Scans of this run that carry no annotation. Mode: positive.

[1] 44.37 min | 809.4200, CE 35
| m/z | rel. int. |
|---|---|
| 245.103 | 30 |
| 246.130 | 16 |
| 247.124 | 13 |
| 392.250 | 4 |
| 422.282 | 4 |
| 489.359 | 45 |
| 490.347 | 95 |
| 491.307 | 100 |
| 492.361 | 37 |
| 534.330 | 4 |
| 535.344 | 5 |
| 536.358 | 16 |
| 545.432 | 3 |
| 560.364 | 4 |
| 561.390 | 18 |
| 562.389 | 43 |
| 563.326 | 42 |
| 564.311 | 54 |
| 565.403 | 22 |
| 662.454 | 4 |
| 790.302 | 10 |
| 791.399 | 5 |

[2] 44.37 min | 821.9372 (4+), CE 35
| m/z | rel. int. |
|---|---|
| 599.130 | 12 |
| 680.369 | 10 |
| 723.160 | 8 |
| 733.084 | 13 |
| 734.058 | 13 |
| 737.022 | 20 |
| 761.741 | 68 |
| 882.623 | 23 |
| 907.056 | 100 |
| 907.737 | 28 |
| 908.404 | 9 |
| 955.506 | 10 |
| 963.781 | 44 |
| 998.789 | 16 |
| 1045.512 | 47 |
| 1109.361 | 25 |
| 1398.687 | 8 |
| 1934.799 | 15 |
| 1936.652 | 19 |
| 1953.859 | 8 |
| 1988.357 | 19 |
| 1993.509 | 16 |

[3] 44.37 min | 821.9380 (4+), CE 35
| m/z | rel. int. |
|---|---|
| 530.449 | 5 |
| 598.879 | 7 |
| 680.483 | 8 |
| 733.219 | 16 |
| 734.183 | 7 |
| 737.139 | 22 |
| 761.736 | 49 |
| 762.712 | 10 |
| 882.748 | 12 |
| 907.279 | 100 |
| 908.236 | 12 |
| 910.838 | 6 |
| 956.331 | 13 |
| 963.791 | 27 |
| 998.932 | 29 |
| 1045.508 | 46 |
| 1068.649 | 5 |
| 1109.500 | 21 |
| 1935.808 | 19 |
| 1946.981 | 6 |
| 1967.260 | 5 |
| 1977.865 | 9 |

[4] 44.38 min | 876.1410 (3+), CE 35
| m/z | rel. int. |
|---|---|
| 661.901 | 13 |
| 831.905 | 11 |
| 852.594 | 41 |
| 1206.830 | 56 |
| 1910.702 | 13 |
| 1922.257 | 35 |
| 1923.795 | 29 |
| 1942.879 | 26 |
| 1949.462 | 13 |
| 1962.337 | 21 |
| 1964.411 | 13 |
| 1968.292 | 12 |
| 1973.791 | 100 |
| 1974.585 | 22 |
| 1979.602 | 25 |
| 1981.870 | 77 |
| 1982.939 | 21 |
| 1985.528 | 15 |
| 1989.844 | 13 |
| 1991.398 | 11 |
| 1996.465 | 14 |
| 1998.724 | 87 |

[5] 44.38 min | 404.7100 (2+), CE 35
| m/z | rel. int. |
|---|---|
| 148.069 | 3 |
| 219.179 | 6 |
| 245.108 | 54 |
| 246.175 | 25 |
| 247.048 | 15 |
| 248.102 | 6 |
| 318.249 | 4 |
| 319.155 | 3 |
| 330.501 | 7 |
| 395.209 | 11 |
| 489.289 | 5 |
| 490.254 | 4 |
| 534.276 | 5 |
| 535.285 | 11 |
| 560.314 | 14 |
| 561.324 | 33 |
| 562.306 | 42 |
| 563.285 | 100 |
| 564.265 | 16 |
| 659.627 | 6 |
| 660.416 | 17 |
| 661.499 | 4 |

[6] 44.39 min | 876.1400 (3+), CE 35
| m/z | rel. int. |
|---|---|
| 834.792 | 17 |
| 852.512 | 57 |
| 887.697 | 22 |
| 1041.478 | 31 |
| 1052.198 | 19 |
| 1206.562 | 50 |
| 1874.335 | 16 |
| 1896.839 | 28 |
| 1897.783 | 73 |
| 1917.712 | 30 |
| 1927.529 | 19 |
| 1939.851 | 23 |
| 1946.928 | 15 |
| 1952.012 | 20 |
| 1953.482 | 16 |
| 1959.254 | 18 |
| 1961.288 | 62 |
| 1971.379 | 17 |
| 1978.949 | 20 |
| 1981.105 | 15 |
| 1985.064 | 17 |
| 1995.590 | 100 |

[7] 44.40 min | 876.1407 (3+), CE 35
| m/z | rel. int. |
|---|---|
| 1775.902 | 5 |
| 1787.034 | 8 |
| 1799.764 | 5 |
| 1895.833 | 36 |
| 1913.662 | 29 |
| 1915.771 | 8 |
| 1916.986 | 6 |
| 1927.945 | 5 |
| 1940.774 | 42 |
| 1943.789 | 8 |
| 1949.946 | 22 |
| 1964.730 | 6 |
| 1968.071 | 7 |
| 1973.297 | 11 |
| 1978.305 | 4 |
| 1979.318 | 37 |
| 1980.427 | 4 |
| 1982.344 | 5 |
| 1984.091 | 6 |
| 1985.801 | 30 |
| 1989.572 | 100 |
| 1996.077 | 46 |

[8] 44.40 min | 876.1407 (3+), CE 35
| m/z | rel. int. |
|---|---|
| 661.925 | 19 |
| 782.907 | 9 |
| 798.750 | 7 |
| 804.873 | 5 |
| 834.595 | 7 |
| 852.561 | 51 |
| 864.337 | 7 |
| 888.100 | 28 |
| 1051.750 | 5 |
| 1155.854 | 13 |
| 1206.104 | 5 |
| 1206.727 | 56 |
| 1304.622 | 13 |
| 1819.792 | 5 |
| 1935.032 | 7 |
| 1937.259 | 10 |
| 1966.608 | 5 |
| 1978.324 | 15 |
| 1981.592 | 74 |
| 1984.447 | 100 |
| 1989.725 | 12 |
| 1991.230 | 6 |

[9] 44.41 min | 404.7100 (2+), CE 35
| m/z | rel. int. |
|---|---|
| 219.220 | 6 |
| 245.089 | 66 |
| 246.166 | 20 |
| 247.079 | 20 |
| 248.058 | 7 |
| 318.050 | 7 |
| 319.170 | 3 |
| 330.689 | 5 |
| 394.658 | 4 |
| 395.389 | 9 |
| 489.308 | 4 |
| 490.381 | 6 |
| 534.383 | 9 |
| 535.405 | 9 |
| 560.341 | 24 |
| 561.496 | 38 |
| 562.332 | 65 |
| 563.295 | 100 |
| 564.265 | 15 |
| 659.531 | 10 |
| 660.460 | 18 |
| 661.416 | 4 |

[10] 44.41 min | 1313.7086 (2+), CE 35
| m/z | rel. int. |
|---|---|
| 834.484 | 6 |
| 852.526 | 70 |
| 853.660 | 10 |
| 1060.741 | 13 |
| 1090.645 | 6 |
| 1156.205 | 8 |
| 1174.022 | 4 |
| 1182.667 | 16 |
| 1183.302 | 11 |
| 1197.667 | 7 |
| 1198.334 | 9 |
| 1206.816 | 30 |
| 1287.791 | 6 |
| 1661.851 | 4 |
| 1758.012 | 7 |
| 1774.908 | 100 |
| 1775.952 | 29 |
| 1905.905 | 7 |
| 1960.157 | 6 |
| 1982.245 | 6 |
| 1995.729 | 17 |
| 1996.927 | 9 |

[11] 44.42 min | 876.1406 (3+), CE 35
| m/z | rel. int. |
|---|---|
| 782.922 | 28 |
| 852.490 | 88 |
| 888.114 | 33 |
| 1197.916 | 32 |
| 1206.951 | 87 |
| 1798.060 | 30 |
| 1880.235 | 53 |
| 1911.304 | 32 |
| 1927.377 | 29 |
| 1931.648 | 37 |
| 1932.470 | 33 |
| 1934.710 | 30 |
| 1937.668 | 66 |
| 1945.840 | 76 |
| 1951.133 | 43 |
| 1961.705 | 100 |
| 1968.260 | 71 |
| 1972.935 | 36 |
| 1980.700 | 76 |
| 1990.578 | 48 |
| 1991.821 | 55 |
| 1998.370 | 43 |

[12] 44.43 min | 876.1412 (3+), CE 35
| m/z | rel. int. |
|---|---|
| 1041.589 | 15 |
| 1861.066 | 13 |
| 1914.906 | 14 |
| 1921.257 | 69 |
| 1925.850 | 86 |
| 1935.178 | 92 |
| 1940.297 | 89 |
| 1951.240 | 20 |
| 1959.521 | 12 |
| 1966.467 | 20 |
| 1970.418 | 64 |
| 1973.029 | 10 |
| 1974.666 | 31 |
| 1977.008 | 13 |
| 1977.973 | 20 |
| 1982.054 | 53 |
| 1984.403 | 55 |
| 1989.135 | 100 |
| 1989.973 | 30 |
| 1993.004 | 17 |
| 1994.432 | 80 |
| 1998.967 | 30 |

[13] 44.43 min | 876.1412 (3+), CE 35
| m/z | rel. int. |
|---|---|
| 852.620 | 7 |
| 1206.704 | 17 |
| 1590.473 | 5 |
| 1917.320 | 6 |
| 1929.934 | 8 |
| 1940.418 | 100 |
| 1941.484 | 10 |
| 1949.263 | 57 |
| 1955.583 | 80 |
| 1959.143 | 9 |
| 1961.800 | 9 |
| 1962.734 | 8 |
| 1974.273 | 12 |
| 1976.530 | 16 |
| 1982.526 | 63 |
| 1984.438 | 42 |
| 1988.789 | 24 |
| 1990.154 | 21 |
| 1991.145 | 16 |
| 1993.319 | 10 |
| 1994.843 | 6 |
| 1998.267 | 26 |

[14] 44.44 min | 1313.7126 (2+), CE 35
| m/z | rel. int. |
|---|---|
| 638.428 | 4 |
| 834.568 | 8 |
| 852.536 | 73 |
| 853.560 | 9 |
| 1060.597 | 10 |
| 1090.623 | 5 |
| 1156.203 | 8 |
| 1173.918 | 5 |
| 1182.665 | 23 |
| 1183.275 | 4 |
| 1197.989 | 13 |
| 1206.618 | 27 |
| 1207.353 | 5 |
| 1286.703 | 6 |
| 1287.710 | 4 |
| 1512.814 | 4 |
| 1758.040 | 6 |
| 1774.908 | 100 |
| 1775.994 | 25 |
| 1921.326 | 6 |
| 1957.821 | 20 |
| 1974.943 | 6 |

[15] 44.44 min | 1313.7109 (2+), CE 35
| m/z | rel. int. |
|---|---|
| 638.411 | 6 |
| 834.573 | 7 |
| 852.609 | 82 |
| 853.554 | 29 |
| 1060.649 | 9 |
| 1061.284 | 13 |
| 1090.565 | 5 |
| 1147.661 | 5 |
| 1156.620 | 12 |
| 1174.105 | 6 |
| 1183.042 | 36 |
| 1198.364 | 19 |
| 1206.678 | 8 |
| 1207.312 | 30 |
| 1286.666 | 5 |
| 1296.454 | 6 |
| 1662.959 | 4 |
| 1757.966 | 5 |
| 1758.829 | 6 |
| 1774.986 | 81 |
| 1775.922 | 100 |
| 1777.008 | 9 |

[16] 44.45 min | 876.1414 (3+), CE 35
| m/z | rel. int. |
|---|---|
| 662.006 | 6 |
| 852.565 | 21 |
| 853.503 | 4 |
| 888.329 | 13 |
| 1052.361 | 6 |
| 1198.245 | 6 |
| 1206.939 | 32 |
| 1895.641 | 6 |
| 1916.068 | 5 |
| 1933.337 | 18 |
| 1946.758 | 6 |
| 1949.515 | 7 |
| 1956.365 | 8 |
| 1960.268 | 11 |
| 1966.755 | 20 |
| 1973.065 | 5 |
| 1977.325 | 9 |
| 1980.183 | 7 |
| 1984.169 | 100 |
| 1990.221 | 6 |
| 1991.396 | 10 |
| 1996.910 | 5 |

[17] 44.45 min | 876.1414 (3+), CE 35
| m/z | rel. int. |
|---|---|
| 661.941 | 22 |
| 804.851 | 11 |
| 852.621 | 53 |
| 888.037 | 37 |
| 1206.118 | 9 |
| 1206.718 | 62 |
| 1883.207 | 14 |
| 1904.614 | 44 |
| 1913.349 | 45 |
| 1942.921 | 11 |
| 1945.258 | 21 |
| 1952.722 | 10 |
| 1957.562 | 28 |
| 1965.464 | 13 |
| 1967.245 | 83 |
| 1968.600 | 37 |
| 1977.915 | 47 |
| 1978.940 | 17 |
| 1988.676 | 64 |
| 1997.100 | 18 |
| 1999.141 | 9 |
| 1999.906 | 100 |

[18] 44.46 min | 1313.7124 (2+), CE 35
| m/z | rel. int. |
|---|---|
| 638.298 | 4 |
| 834.526 | 6 |
| 852.522 | 63 |
| 853.470 | 7 |
| 1041.821 | 3 |
| 1060.665 | 10 |
| 1147.388 | 3 |
| 1156.137 | 5 |
| 1182.807 | 22 |
| 1197.913 | 13 |
| 1198.710 | 4 |
| 1206.653 | 21 |
| 1207.322 | 5 |
| 1286.883 | 6 |
| 1295.915 | 4 |
| 1512.885 | 4 |
| 1661.887 | 5 |
| 1757.851 | 4 |
| 1774.885 | 100 |
| 1775.965 | 21 |
| 1933.979 | 12 |
| 1997.604 | 3 |

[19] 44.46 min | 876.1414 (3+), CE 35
| m/z | rel. int. |
|---|---|
| 662.322 | 11 |
| 783.424 | 17 |
| 805.294 | 17 |
| 852.508 | 59 |
| 853.561 | 31 |
| 864.666 | 15 |
| 888.348 | 31 |
| 889.125 | 10 |
| 1041.935 | 21 |
| 1156.703 | 18 |
| 1198.420 | 13 |
| 1207.109 | 100 |
| 1207.820 | 40 |
| 1834.572 | 10 |
| 1910.728 | 19 |
| 1920.271 | 11 |
| 1925.143 | 24 |
| 1969.641 | 21 |
| 1987.624 | 13 |
| 1988.804 | 17 |
| 1994.163 | 14 |
| 1996.215 | 50 |

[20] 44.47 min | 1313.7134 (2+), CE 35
| m/z | rel. int. |
|---|---|
| 834.477 | 10 |
| 852.542 | 72 |
| 853.570 | 30 |
| 1060.928 | 18 |
| 1147.824 | 5 |
| 1156.638 | 12 |
| 1174.463 | 4 |
| 1183.079 | 35 |
| 1198.093 | 17 |
| 1198.784 | 10 |
| 1206.610 | 7 |
| 1207.305 | 29 |
| 1287.702 | 4 |
| 1296.205 | 4 |
| 1757.941 | 5 |
| 1758.966 | 6 |
| 1774.864 | 66 |
| 1775.941 | 100 |
| 1776.983 | 6 |
| 1969.996 | 9 |
| 1984.464 | 4 |
| 1996.240 | 7 |

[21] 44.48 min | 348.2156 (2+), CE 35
| m/z | rel. int. |
|---|---|
| 166.111 | 4 |
| 199.046 | 15 |
| 227.048 | 18 |
| 325.293 | 4 |
| 325.911 | 2 |
| 339.202 | 2 |
| 469.308 | 100 |
| 470.384 | 15 |
| 530.454 | 14 |
| 531.408 | 2 |
| 582.433 | 29 |
| 583.471 | 6 |

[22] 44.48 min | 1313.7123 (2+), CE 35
| m/z | rel. int. |
|---|---|
| 638.443 | 9 |
| 834.483 | 10 |
| 852.551 | 89 |
| 853.592 | 38 |
| 1060.657 | 10 |
| 1061.363 | 13 |
| 1147.561 | 7 |
| 1156.507 | 9 |
| 1182.633 | 12 |
| 1183.260 | 30 |
| 1198.025 | 20 |
| 1198.775 | 9 |
| 1207.028 | 44 |
| 1287.679 | 9 |
| 1296.685 | 7 |
| 1757.684 | 9 |
| 1774.894 | 100 |
| 1775.958 | 100 |
| 1777.027 | 10 |
| 1944.404 | 7 |
| 1976.349 | 25 |
| 1997.301 | 8 |

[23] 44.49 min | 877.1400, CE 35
| m/z | rel. int. |
|---|---|
| 507.339 | 6 |
| 545.542 | 4 |
| 635.015 | 5 |
| 644.195 | 10 |
| 662.199 | 18 |
| 756.652 | 5 |
| 757.561 | 5 |
| 774.336 | 6 |
| 774.986 | 7 |
| 783.167 | 42 |
| 799.215 | 5 |
| 805.226 | 17 |
| 816.671 | 6 |
| 830.968 | 5 |
| 832.084 | 8 |
| 834.413 | 17 |
| 835.452 | 13 |
| 852.518 | 100 |
| 853.517 | 62 |
| 854.550 | 6 |
| 858.742 | 6 |
| 864.795 | 21 |

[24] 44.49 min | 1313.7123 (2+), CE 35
| m/z | rel. int. |
|---|---|
| 834.457 | 3 |
| 852.550 | 47 |
| 1060.568 | 9 |
| 1156.206 | 4 |
| 1173.962 | 3 |
| 1182.659 | 18 |
| 1197.931 | 6 |
| 1206.694 | 18 |
| 1286.648 | 4 |
| 1287.646 | 3 |
| 1296.347 | 3 |
| 1322.598 | 6 |
| 1661.920 | 4 |
| 1758.102 | 5 |
| 1774.896 | 100 |
| 1892.409 | 6 |
| 1928.233 | 22 |
| 1968.703 | 4 |
| 1973.402 | 3 |
| 1975.390 | 13 |
| 1996.297 | 9 |
| 1998.561 | 30 |

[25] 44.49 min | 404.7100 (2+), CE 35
| m/z | rel. int. |
|---|---|
| 147.974 | 3 |
| 219.092 | 7 |
| 245.121 | 67 |
| 246.192 | 14 |
| 247.068 | 19 |
| 248.025 | 4 |
| 318.033 | 9 |
| 330.371 | 7 |
| 392.251 | 5 |
| 394.913 | 13 |
| 415.250 | 4 |
| 489.228 | 7 |
| 490.186 | 3 |
| 534.263 | 9 |
| 535.302 | 6 |
| 560.339 | 37 |
| 561.462 | 23 |
| 562.348 | 100 |
| 563.292 | 61 |
| 564.337 | 7 |
| 659.369 | 15 |
| 660.393 | 14 |

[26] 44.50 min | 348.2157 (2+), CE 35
| m/z | rel. int. |
|---|---|
| 165.979 | 3 |
| 199.129 | 18 |
| 227.038 | 18 |
| 325.319 | 6 |
| 383.378 | 3 |
| 469.369 | 100 |
| 470.442 | 16 |
| 530.406 | 17 |
| 531.370 | 4 |
| 582.496 | 32 |
| 583.417 | 8 |

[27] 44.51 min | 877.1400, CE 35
| m/z | rel. int. |
|---|---|
| 453.202 | 3 |
| 507.003 | 4 |
| 662.067 | 38 |
| 692.288 | 3 |
| 757.259 | 3 |
| 774.911 | 6 |
| 783.267 | 26 |
| 804.965 | 13 |
| 805.826 | 4 |
| 830.182 | 5 |
| 831.456 | 16 |
| 832.098 | 4 |
| 834.534 | 18 |
| 835.516 | 10 |
| 839.153 | 7 |
| 852.508 | 100 |
| 853.533 | 38 |
| 854.574 | 4 |
| 858.532 | 4 |
| 859.373 | 3 |
| 864.652 | 25 |
| 865.455 | 9 |

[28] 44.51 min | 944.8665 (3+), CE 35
| m/z | rel. int. |
|---|---|
| 641.458 | 28 |
| 847.088 | 56 |
| 853.049 | 55 |
| 975.251 | 29 |
| 1031.837 | 58 |
| 1096.668 | 71 |
| 1097.274 | 61 |
| 1186.453 | 100 |
| 1201.911 | 19 |
| 1214.783 | 78 |
| 1215.416 | 86 |
| 1252.468 | 66 |
| 1270.852 | 21 |
| 1279.472 | 27 |
| 1946.431 | 19 |
| 1950.494 | 29 |
| 1957.910 | 21 |
| 1962.186 | 31 |
| 1963.406 | 34 |
| 1976.975 | 20 |
| 1991.880 | 26 |
| 1994.750 | 16 |

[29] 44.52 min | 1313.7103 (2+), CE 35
| m/z | rel. int. |
|---|---|
| 834.561 | 5 |
| 852.573 | 57 |
| 1060.509 | 9 |
| 1156.195 | 5 |
| 1182.591 | 16 |
| 1197.944 | 13 |
| 1206.636 | 27 |
| 1286.739 | 6 |
| 1296.145 | 5 |
| 1322.759 | 8 |
| 1661.760 | 4 |
| 1758.006 | 7 |
| 1774.455 | 12 |
| 1775.063 | 100 |
| 1896.848 | 4 |
| 1928.040 | 12 |
| 1956.326 | 12 |
| 1956.930 | 17 |
| 1960.105 | 10 |
| 1971.519 | 11 |
| 1972.842 | 5 |
| 1974.167 | 12 |

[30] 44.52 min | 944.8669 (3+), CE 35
| m/z | rel. int. |
|---|---|
| 641.373 | 32 |
| 847.177 | 59 |
| 853.104 | 59 |
| 975.308 | 22 |
| 1031.939 | 38 |
| 1032.693 | 11 |
| 1081.494 | 22 |
| 1096.896 | 95 |
| 1097.694 | 28 |
| 1105.971 | 10 |
| 1186.239 | 40 |
| 1186.933 | 53 |
| 1201.694 | 11 |
| 1214.768 | 50 |
| 1215.439 | 100 |
| 1243.540 | 10 |
| 1252.627 | 74 |
| 1253.475 | 10 |
| 1270.486 | 21 |
| 1279.464 | 21 |
| 1850.797 | 11 |
| 1996.186 | 11 |

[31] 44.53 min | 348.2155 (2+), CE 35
| m/z | rel. int. |
|---|---|
| 166.021 | 3 |
| 199.063 | 19 |
| 227.085 | 19 |
| 325.499 | 6 |
| 383.421 | 2 |
| 469.392 | 100 |
| 470.436 | 17 |
| 530.385 | 15 |
| 531.482 | 2 |
| 582.465 | 30 |
| 583.622 | 7 |

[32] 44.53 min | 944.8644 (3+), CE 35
| m/z | rel. int. |
|---|---|
| 641.518 | 23 |
| 847.166 | 42 |
| 853.050 | 39 |
| 884.546 | 6 |
| 918.359 | 11 |
| 975.321 | 18 |
| 1031.645 | 16 |
| 1032.290 | 16 |
| 1081.263 | 13 |
| 1097.000 | 100 |
| 1186.507 | 71 |
| 1202.373 | 10 |
| 1214.677 | 50 |
| 1215.287 | 66 |
| 1252.479 | 65 |
| 1270.481 | 21 |
| 1279.115 | 28 |
| 1865.622 | 9 |
| 1895.666 | 13 |
| 1921.854 | 9 |
| 1927.335 | 38 |
| 1981.867 | 15 |

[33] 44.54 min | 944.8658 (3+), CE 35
| m/z | rel. int. |
|---|---|
| 641.441 | 18 |
| 847.303 | 30 |
| 853.205 | 39 |
| 907.495 | 9 |
| 975.384 | 19 |
| 1031.607 | 12 |
| 1032.279 | 14 |
| 1081.743 | 8 |
| 1096.652 | 31 |
| 1097.327 | 37 |
| 1186.424 | 49 |
| 1187.282 | 15 |
| 1202.045 | 8 |
| 1215.023 | 100 |
| 1215.823 | 21 |
| 1252.501 | 50 |
| 1253.263 | 17 |
| 1270.417 | 11 |
| 1279.063 | 22 |
| 1969.289 | 17 |
| 1979.581 | 16 |
| 1985.079 | 10 |

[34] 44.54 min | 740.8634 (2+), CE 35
| m/z | rel. int. |
|---|---|
| 217.159 | 3 |
| 263.128 | 16 |
| 392.252 | 5 |
| 487.237 | 3 |
| 489.007 | 5 |
| 588.347 | 18 |
| 610.846 | 97 |
| 612.150 | 5 |
| 712.416 | 3 |
| 714.621 | 5 |
| 723.274 | 7 |
| 811.426 | 3 |
| 875.623 | 11 |
| 879.473 | 3 |
| 893.644 | 6 |
| 958.424 | 18 |
| 976.559 | 74 |
| 985.272 | 3 |
| 1089.572 | 10 |
| 1200.529 | 83 |
| 1218.612 | 100 |
| 1220.628 | 11 |

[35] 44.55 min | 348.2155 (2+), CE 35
| m/z | rel. int. |
|---|---|
| 166.085 | 5 |
| 199.022 | 19 |
| 200.162 | 2 |
| 227.014 | 19 |
| 325.375 | 5 |
| 339.689 | 3 |
| 383.290 | 2 |
| 469.324 | 100 |
| 470.357 | 25 |
| 471.483 | 3 |
| 530.383 | 12 |
| 531.368 | 4 |
| 582.467 | 27 |
| 583.567 | 9 |

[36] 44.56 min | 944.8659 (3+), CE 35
| m/z | rel. int. |
|---|---|
| 641.447 | 18 |
| 847.137 | 23 |
| 853.069 | 33 |
| 901.472 | 7 |
| 975.223 | 15 |
| 1031.809 | 23 |
| 1081.258 | 9 |
| 1096.890 | 60 |
| 1105.912 | 5 |
| 1186.451 | 52 |
| 1202.012 | 10 |
| 1215.012 | 73 |
| 1216.072 | 5 |
| 1252.460 | 41 |
| 1270.466 | 18 |
| 1278.995 | 20 |
| 1905.091 | 7 |
| 1912.618 | 19 |
| 1961.711 | 12 |
| 1965.578 | 100 |
| 1983.215 | 6 |
| 1988.996 | 20 |

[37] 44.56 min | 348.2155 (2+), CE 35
| m/z | rel. int. |
|---|---|
| 166.035 | 4 |
| 199.059 | 18 |
| 227.059 | 23 |
| 228.052 | 3 |
| 313.195 | 3 |
| 325.391 | 6 |
| 339.381 | 3 |
| 383.462 | 4 |
| 469.370 | 100 |
| 470.369 | 32 |
| 471.429 | 2 |
| 530.393 | 17 |
| 531.501 | 6 |
| 582.444 | 33 |
| 583.466 | 11 |

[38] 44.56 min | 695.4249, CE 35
| m/z | rel. int. |
|---|---|
| 227.018 | 7 |
| 259.219 | 10 |
| 287.258 | 8 |
| 305.261 | 7 |
| 355.346 | 6 |
| 366.397 | 28 |
| 383.359 | 100 |
| 401.459 | 4 |
| 428.259 | 6 |
| 452.275 | 41 |
| 469.395 | 17 |
| 485.471 | 17 |
| 495.267 | 7 |
| 502.488 | 22 |
| 513.336 | 24 |
| 530.427 | 68 |
| 547.652 | 7 |
| 548.444 | 73 |
| 582.597 | 6 |
| 660.466 | 57 |
| 677.391 | 9 |
| 678.457 | 20 |

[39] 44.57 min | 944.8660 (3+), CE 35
| m/z | rel. int. |
|---|---|
| 641.487 | 24 |
| 847.188 | 39 |
| 853.297 | 59 |
| 975.090 | 17 |
| 975.873 | 12 |
| 1031.893 | 37 |
| 1096.662 | 51 |
| 1097.361 | 61 |
| 1105.706 | 11 |
| 1186.250 | 35 |
| 1186.912 | 59 |
| 1202.060 | 20 |
| 1214.770 | 61 |
| 1215.555 | 100 |
| 1252.217 | 21 |
| 1252.912 | 63 |
| 1270.483 | 18 |
| 1279.453 | 22 |
| 1948.923 | 30 |
| 1973.567 | 16 |
| 1974.767 | 25 |
| 1985.618 | 22 |

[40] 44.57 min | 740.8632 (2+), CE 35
| m/z | rel. int. |
|---|---|
| 245.147 | 6 |
| 263.223 | 26 |
| 326.329 | 4 |
| 392.138 | 4 |
| 487.039 | 4 |
| 488.976 | 7 |
| 505.171 | 8 |
| 588.376 | 24 |
| 610.912 | 96 |
| 649.614 | 5 |
| 712.392 | 4 |
| 714.275 | 7 |
| 751.455 | 4 |
| 875.476 | 22 |
| 893.463 | 18 |
| 958.572 | 10 |
| 976.565 | 70 |
| 1071.568 | 13 |
| 1089.550 | 10 |
| 1200.557 | 95 |
| 1218.703 | 100 |
| 1220.736 | 15 |

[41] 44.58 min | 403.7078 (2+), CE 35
| m/z | rel. int. |
|---|---|
| 219.065 | 5 |
| 245.102 | 50 |
| 247.026 | 16 |
| 318.154 | 6 |
| 330.104 | 5 |
| 392.212 | 3 |
| 394.757 | 6 |
| 415.298 | 3 |
| 489.347 | 6 |
| 534.298 | 15 |
| 560.337 | 33 |
| 562.316 | 100 |
| 659.478 | 17 |

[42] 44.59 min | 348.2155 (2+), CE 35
| m/z | rel. int. |
|---|---|
| 166.032 | 4 |
| 199.052 | 17 |
| 200.118 | 2 |
| 227.029 | 15 |
| 228.163 | 4 |
| 325.342 | 6 |
| 383.537 | 3 |
| 469.346 | 100 |
| 470.369 | 32 |
| 471.342 | 5 |
| 530.376 | 14 |
| 531.492 | 7 |
| 548.479 | 2 |
| 582.440 | 29 |
| 583.605 | 12 |

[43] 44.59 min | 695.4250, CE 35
| m/z | rel. int. |
|---|---|
| 226.998 | 7 |
| 253.247 | 6 |
| 259.235 | 7 |
| 305.138 | 5 |
| 365.369 | 6 |
| 366.351 | 27 |
| 383.309 | 100 |
| 400.338 | 6 |
| 401.400 | 4 |
| 452.431 | 43 |
| 469.440 | 15 |
| 485.324 | 15 |
| 502.462 | 23 |
| 513.424 | 25 |
| 530.421 | 55 |
| 547.899 | 10 |
| 548.513 | 64 |
| 582.596 | 8 |
| 636.525 | 6 |
| 660.494 | 62 |
| 677.605 | 13 |
| 678.460 | 15 |

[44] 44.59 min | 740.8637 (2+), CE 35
| m/z | rel. int. |
|---|---|
| 217.232 | 13 |
| 263.128 | 33 |
| 292.291 | 17 |
| 464.564 | 24 |
| 505.590 | 17 |
| 514.275 | 27 |
| 579.640 | 28 |
| 581.743 | 12 |
| 588.376 | 12 |
| 610.974 | 89 |
| 722.685 | 29 |
| 724.591 | 23 |
| 816.427 | 100 |
| 823.108 | 30 |
| 841.748 | 45 |
| 896.067 | 60 |
| 958.556 | 16 |
| 976.717 | 22 |
| 1063.072 | 22 |
| 1070.939 | 14 |
| 1200.666 | 59 |
| 1218.938 | 100 |

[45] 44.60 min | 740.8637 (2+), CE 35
| m/z | rel. int. |
|---|---|
| 263.077 | 17 |
| 459.097 | 4 |
| 487.135 | 9 |
| 505.219 | 6 |
| 588.378 | 9 |
| 611.038 | 100 |
| 612.090 | 3 |
| 712.291 | 5 |
| 714.513 | 7 |
| 751.418 | 3 |
| 875.475 | 9 |
| 893.496 | 5 |
| 958.512 | 8 |
| 976.566 | 44 |
| 977.611 | 15 |
| 1071.457 | 4 |
| 1089.594 | 4 |
| 1200.517 | 56 |
| 1201.622 | 19 |
| 1218.601 | 53 |
| 1219.635 | 21 |
| 1220.599 | 8 |

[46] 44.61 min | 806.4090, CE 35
| m/z | rel. int. |
|---|---|
| 245.174 | 18 |
| 392.188 | 5 |
| 420.255 | 4 |
| 489.257 | 100 |
| 534.363 | 10 |
| 560.317 | 28 |
| 562.391 | 43 |
| 659.368 | 6 |
| 788.475 | 5 |

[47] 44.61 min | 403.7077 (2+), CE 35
| m/z | rel. int. |
|---|---|
| 147.953 | 3 |
| 219.139 | 4 |
| 245.109 | 56 |
| 247.024 | 14 |
| 318.201 | 6 |
| 330.082 | 4 |
| 392.311 | 4 |
| 394.655 | 6 |
| 415.290 | 3 |
| 420.228 | 2 |
| 489.300 | 6 |
| 534.349 | 14 |
| 560.322 | 30 |
| 562.315 | 100 |
| 659.353 | 16 |

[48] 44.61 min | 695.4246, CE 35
| m/z | rel. int. |
|---|---|
| 227.143 | 7 |
| 259.177 | 6 |
| 287.261 | 7 |
| 305.343 | 6 |
| 349.405 | 8 |
| 355.424 | 8 |
| 365.670 | 14 |
| 366.355 | 28 |
| 383.319 | 100 |
| 400.269 | 7 |
| 452.298 | 60 |
| 469.226 | 20 |
| 485.317 | 16 |
| 502.375 | 26 |
| 513.379 | 23 |
| 530.369 | 74 |
| 547.543 | 9 |
| 548.440 | 98 |
| 582.615 | 6 |
| 660.506 | 61 |
| 677.514 | 11 |
| 678.526 | 22 |

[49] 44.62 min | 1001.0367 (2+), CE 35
| m/z | rel. int. |
|---|---|
| 326.192 | 17 |
| 772.456 | 5 |
| 778.436 | 15 |
| 782.288 | 5 |
| 824.668 | 7 |
| 830.032 | 7 |
| 838.680 | 44 |
| 878.548 | 7 |
| 887.229 | 8 |
| 984.458 | 6 |
| 1223.714 | 29 |
| 1224.799 | 13 |
| 1658.929 | 7 |
| 1659.839 | 5 |
| 1675.882 | 100 |
| 1676.980 | 63 |
| 1903.703 | 6 |
| 1965.933 | 14 |
| 1968.727 | 5 |
| 1985.406 | 7 |
| 1988.401 | 5 |
| 1994.251 | 4 |

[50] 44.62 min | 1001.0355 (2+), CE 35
| m/z | rel. int. |
|---|---|
| 326.269 | 12 |
| 772.468 | 4 |
| 778.429 | 8 |
| 782.049 | 3 |
| 797.452 | 3 |
| 829.702 | 10 |
| 838.483 | 22 |
| 887.020 | 8 |
| 984.478 | 4 |
| 1223.652 | 23 |
| 1658.448 | 6 |
| 1675.857 | 100 |
| 1676.887 | 5 |
| 1933.335 | 3 |
| 1938.238 | 4 |
| 1956.897 | 3 |
| 1957.774 | 3 |
| 1968.933 | 6 |
| 1972.490 | 11 |
| 1980.832 | 3 |
| 1990.380 | 6 |
| 1997.168 | 3 |

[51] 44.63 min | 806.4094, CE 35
| m/z | rel. int. |
|---|---|
| 245.181 | 21 |
| 392.278 | 4 |
| 420.249 | 3 |
| 489.273 | 100 |
| 534.277 | 10 |
| 560.348 | 27 |
| 562.391 | 35 |
| 659.500 | 3 |
| 788.493 | 6 |

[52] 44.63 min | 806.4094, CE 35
| m/z | rel. int. |
|---|---|
| 245.115 | 18 |
| 392.261 | 4 |
| 420.374 | 2 |
| 489.270 | 100 |
| 490.256 | 22 |
| 491.193 | 2 |
| 534.355 | 8 |
| 560.292 | 26 |
| 561.465 | 11 |
| 562.307 | 36 |
| 563.292 | 11 |
| 659.487 | 3 |
| 788.428 | 4 |

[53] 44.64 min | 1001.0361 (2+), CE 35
| m/z | rel. int. |
|---|---|
| 326.242 | 17 |
| 772.387 | 3 |
| 773.361 | 3 |
| 778.471 | 13 |
| 781.875 | 3 |
| 824.754 | 6 |
| 829.832 | 13 |
| 838.451 | 22 |
| 839.115 | 18 |
| 878.444 | 4 |
| 887.032 | 5 |
| 887.726 | 6 |
| 984.227 | 7 |
| 1223.647 | 29 |
| 1224.701 | 11 |
| 1268.702 | 3 |
| 1658.934 | 8 |
| 1675.843 | 100 |
| 1677.008 | 82 |
| 1964.733 | 4 |
| 1967.813 | 4 |
| 1985.887 | 3 |

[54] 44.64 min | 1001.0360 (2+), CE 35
| m/z | rel. int. |
|---|---|
| 326.271 | 13 |
| 453.263 | 2 |
| 594.524 | 2 |
| 778.426 | 7 |
| 782.015 | 3 |
| 824.568 | 3 |
| 829.464 | 5 |
| 830.084 | 4 |
| 838.525 | 29 |
| 878.318 | 5 |
| 887.059 | 7 |
| 984.540 | 4 |
| 1223.633 | 20 |
| 1562.790 | 2 |
| 1658.879 | 4 |
| 1675.855 | 100 |
| 1676.931 | 5 |
| 1952.897 | 4 |
| 1978.177 | 14 |
| 1986.047 | 6 |
| 1988.177 | 4 |
| 1997.390 | 4 |

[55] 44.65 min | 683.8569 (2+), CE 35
| m/z | rel. int. |
|---|---|
| 219.157 | 6 |
| 247.112 | 13 |
| 318.146 | 15 |
| 333.266 | 4 |
| 480.416 | 8 |
| 525.347 | 16 |
| 526.038 | 3 |
| 561.026 | 76 |
| 562.332 | 9 |
| 658.496 | 2 |
| 805.497 | 12 |
| 806.616 | 3 |
| 887.360 | 11 |
| 888.477 | 3 |
| 902.579 | 3 |
| 952.405 | 3 |
| 1034.497 | 9 |
| 1049.576 | 100 |
| 1050.665 | 17 |
| 1091.344 | 4 |
| 1120.620 | 48 |
| 1121.654 | 8 |

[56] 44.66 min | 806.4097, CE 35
| m/z | rel. int. |
|---|---|
| 245.186 | 22 |
| 392.307 | 6 |
| 420.274 | 3 |
| 463.138 | 2 |
| 489.260 | 100 |
| 491.253 | 2 |
| 534.359 | 9 |
| 560.314 | 27 |
| 562.306 | 43 |
| 659.458 | 5 |
| 788.325 | 8 |

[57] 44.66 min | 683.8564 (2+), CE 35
| m/z | rel. int. |
|---|---|
| 219.151 | 6 |
| 247.090 | 15 |
| 318.119 | 18 |
| 333.257 | 3 |
| 480.427 | 9 |
| 525.423 | 24 |
| 560.981 | 83 |
| 562.298 | 9 |
| 579.455 | 3 |
| 610.342 | 2 |
| 658.400 | 2 |
| 788.491 | 4 |
| 805.472 | 17 |
| 887.444 | 12 |
| 952.512 | 2 |
| 1034.484 | 14 |
| 1035.483 | 3 |
| 1049.575 | 100 |
| 1050.631 | 22 |
| 1091.479 | 4 |
| 1120.639 | 55 |
| 1121.620 | 13 |

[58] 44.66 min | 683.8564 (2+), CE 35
| m/z | rel. int. |
|---|---|
| 219.262 | 6 |
| 247.046 | 15 |
| 318.166 | 22 |
| 480.315 | 10 |
| 525.301 | 19 |
| 525.933 | 9 |
| 561.095 | 100 |
| 562.329 | 9 |
| 563.232 | 3 |
| 788.525 | 4 |
| 805.469 | 13 |
| 806.528 | 4 |
| 887.418 | 13 |
| 888.465 | 6 |
| 1034.512 | 11 |
| 1035.598 | 7 |
| 1049.567 | 92 |
| 1050.561 | 44 |
| 1051.612 | 3 |
| 1120.614 | 49 |
| 1121.612 | 26 |
| 1122.636 | 3 |

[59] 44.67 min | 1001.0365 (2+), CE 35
| m/z | rel. int. |
|---|---|
| 326.242 | 18 |
| 778.460 | 12 |
| 779.440 | 3 |
| 782.019 | 5 |
| 797.410 | 3 |
| 824.701 | 5 |
| 829.806 | 14 |
| 830.594 | 4 |
| 838.735 | 45 |
| 878.479 | 3 |
| 886.964 | 5 |
| 887.631 | 5 |
| 983.552 | 3 |
| 984.581 | 4 |
| 1223.661 | 25 |
| 1224.784 | 10 |
| 1658.921 | 6 |
| 1659.804 | 6 |
| 1675.872 | 100 |
| 1676.921 | 72 |
| 1946.431 | 3 |
| 1981.877 | 3 |

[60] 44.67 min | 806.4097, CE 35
| m/z | rel. int. |
|---|---|
| 245.121 | 20 |
| 246.107 | 3 |
| 392.293 | 4 |
| 489.276 | 100 |
| 490.313 | 20 |
| 534.287 | 8 |
| 560.345 | 24 |
| 561.517 | 10 |
| 562.351 | 32 |
| 563.374 | 11 |
| 659.404 | 4 |
| 788.383 | 5 |
| 789.393 | 3 |

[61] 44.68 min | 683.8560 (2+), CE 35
| m/z | rel. int. |
|---|---|
| 219.046 | 5 |
| 247.034 | 15 |
| 318.119 | 13 |
| 333.383 | 5 |
| 476.868 | 3 |
| 480.340 | 8 |
| 525.395 | 17 |
| 526.021 | 4 |
| 560.966 | 73 |
| 562.115 | 8 |
| 579.433 | 2 |
| 788.452 | 4 |
| 805.424 | 14 |
| 887.505 | 10 |
| 902.563 | 4 |
| 952.465 | 3 |
| 1034.487 | 10 |
| 1049.579 | 100 |
| 1050.593 | 18 |
| 1091.503 | 5 |
| 1120.605 | 50 |
| 1121.652 | 13 |

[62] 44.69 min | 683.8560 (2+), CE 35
| m/z | rel. int. |
|---|---|
| 219.152 | 6 |
| 247.022 | 18 |
| 318.119 | 17 |
| 333.350 | 5 |
| 480.364 | 8 |
| 525.511 | 27 |
| 560.838 | 74 |
| 561.544 | 39 |
| 562.423 | 6 |
| 579.346 | 4 |
| 788.439 | 4 |
| 805.455 | 14 |
| 806.578 | 7 |
| 887.559 | 13 |
| 888.617 | 5 |
| 1034.589 | 9 |
| 1035.649 | 7 |
| 1049.602 | 100 |
| 1050.564 | 50 |
| 1091.635 | 5 |
| 1120.629 | 55 |
| 1121.661 | 33 |

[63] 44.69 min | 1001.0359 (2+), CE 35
| m/z | rel. int. |
|---|---|
| 326.257 | 12 |
| 708.498 | 2 |
| 778.471 | 9 |
| 782.024 | 3 |
| 797.508 | 3 |
| 821.402 | 2 |
| 824.389 | 3 |
| 829.949 | 11 |
| 838.491 | 35 |
| 887.060 | 9 |
| 983.442 | 2 |
| 1223.670 | 24 |
| 1268.779 | 3 |
| 1562.776 | 2 |
| 1658.844 | 6 |
| 1675.386 | 14 |
| 1676.042 | 100 |
| 1974.399 | 6 |
| 1979.596 | 2 |

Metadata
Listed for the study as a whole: food metagenome, blank sample
Instrument: LTQ-FT (Thermo Fisher Scientific)
This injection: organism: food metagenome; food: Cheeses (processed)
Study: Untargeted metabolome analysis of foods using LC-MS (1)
